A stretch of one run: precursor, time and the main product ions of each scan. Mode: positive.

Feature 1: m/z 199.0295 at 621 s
strong (>30%): 106.992 125.003 158.003 176.014
medium (5-30%): 97.008 148.019
weak (<5%): 78.997 130.008

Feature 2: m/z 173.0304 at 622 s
strong (>30%): 122.019 150.014
medium (5-30%): 99.003 132.004 173.030
weak (<5%): 145.035

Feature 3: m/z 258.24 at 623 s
strong (>30%): 230.248 240.233 258.243
medium (5-30%): 212.238

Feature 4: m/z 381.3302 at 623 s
strong (>30%): 381.330
medium (5-30%): 129.048 145.043 363.320
weak (<5%): 95.016 113.017 131.027 147.022 345.272 347.288 365.299

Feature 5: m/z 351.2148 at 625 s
strong (>30%): 351.214
medium (5-30%): 93.070 95.086 97.101 109.102 120.937 136.084 205.101 316.946 334.055

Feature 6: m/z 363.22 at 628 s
strong (>30%): 85.101 90.977 105.001 158.964
medium (5-30%): 177.022 226.953 325.234

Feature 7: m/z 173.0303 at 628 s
strong (>30%): 122.019 150.014
medium (5-30%): 99.003 132.004 173.030
weak (<5%): 145.035

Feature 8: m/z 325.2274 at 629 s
strong (>30%): 176.107 281.165 325.227
medium (5-30%): 296.188
weak (<5%): 148.076 297.197

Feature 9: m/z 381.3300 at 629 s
strong (>30%): 381.330
medium (5-30%): 129.048 145.043 363.319
weak (<5%): 95.016 113.017 131.027 147.022 345.272 347.289 365.298

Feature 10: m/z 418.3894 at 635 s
strong (>30%): 418.390
medium (5-30%): 88.076 130.087 186.076 260.222 288.253
weak (<5%): 86.060 112.075 114.055 114.092 242.139 244.227 326.232 400.379

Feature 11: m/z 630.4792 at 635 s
strong (>30%): 89.060 133.086
medium (5-30%): 85.101 87.044 117.091 177.112 243.232
weak (<5%): 107.070 131.071 155.180 221.139 287.258 447.348 613.452

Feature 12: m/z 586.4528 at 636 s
strong (>30%): 89.060 133.086
medium (5-30%): 85.101 87.044 117.091 177.112 243.232 287.258 569.426
weak (<5%): 99.117 155.180 221.139 415.255 502.258

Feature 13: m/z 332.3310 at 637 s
strong (>30%): 91.054 332.331
medium (5-30%): 240.269

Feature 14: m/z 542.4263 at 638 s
strong (>30%): 89.060 133.086
medium (5-30%): 85.101 87.044 177.112 243.232 270.316 371.229 458.233 458.734 525.399
weak (<5%): 97.101 117.091 287.258

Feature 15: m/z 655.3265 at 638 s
strong (>30%): 142.939 339.158
medium (5-30%): 655.328

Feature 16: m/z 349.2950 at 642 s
strong (>30%): 89.060 133.086
medium (5-30%): 85.102 107.070 151.097 177.113 195.123
weak (<5%): 121.101 121.857 147.081 177.058

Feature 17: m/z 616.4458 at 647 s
strong (>30%): 85.101 89.060 133.086 371.228
medium (5-30%): 83.086 87.026 97.101 99.117 113.133 177.112 229.199 283.175
weak (<5%): 447.347 616.447

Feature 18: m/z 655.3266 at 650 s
strong (>30%): 142.939 339.158
medium (5-30%): 655.327

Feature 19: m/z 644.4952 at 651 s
strong (>30%): 89.060 133.086 363.226 644.500
medium (5-30%): 85.101 87.044 177.113 257.248 301.271 457.377
weak (<5%): 75.044 97.101 327.202 371.230

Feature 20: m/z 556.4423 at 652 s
strong (>30%): 89.060 133.086
medium (5-30%): 85.101 87.044 117.091 177.112 257.248 371.228 539.415
weak (<5%): 97.101 99.117 283.175 301.273 447.347

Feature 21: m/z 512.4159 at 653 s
strong (>30%): 89.060 133.086
medium (5-30%): 85.101 117.091 177.112 257.247 327.202 495.390
weak (<5%): 87.044 97.101 169.195 283.175 301.273 447.348

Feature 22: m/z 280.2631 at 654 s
strong (>30%): 81.070 83.086 95.086 97.101 109.101 123.117 133.101 245.227 263.237 280.263
medium (5-30%): 121.101 135.117 147.117 161.133

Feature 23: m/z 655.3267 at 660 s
strong (>30%): 339.158
medium (5-30%): 142.939 655.321

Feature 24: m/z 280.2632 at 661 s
strong (>30%): 81.070 83.086 95.086 97.101 109.101 121.101 123.117 133.101 135.117 245.227 263.237 280.263
medium (5-30%): 147.117 161.133

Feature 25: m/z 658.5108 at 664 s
strong (>30%): 89.060 133.086
medium (5-30%): 85.101 87.044 117.091 177.112 271.264

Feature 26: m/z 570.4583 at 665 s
strong (>30%): 89.060 133.086
medium (5-30%): 85.101 87.044 117.091 177.112 271.263 371.229 553.432
weak (<5%): 97.101 107.070 221.139 315.290 447.346

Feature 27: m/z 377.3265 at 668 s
strong (>30%): 89.060 133.086
medium (5-30%): 85.101 107.070 135.027 151.096 177.113 195.123 209.100 377.323
weak (<5%): 117.070

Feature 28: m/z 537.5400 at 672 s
strong (>30%): 281.295 282.279
medium (5-30%): 299.305 537.537
weak (<5%): 355.070

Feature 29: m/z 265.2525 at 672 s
strong (>30%): 83.086 95.086 97.101 247.242 265.253
medium (5-30%): 81.070 93.070 107.086 109.101 111.080 111.117 121.101 135.117 149.133

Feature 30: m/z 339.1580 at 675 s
strong (>30%): 142.939 339.157
medium (5-30%): 151.024 212.252 265.311

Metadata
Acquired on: Q-Exactive
Run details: run type: blank
Dataset: Pseudonitzschia Metabolomes
Accession: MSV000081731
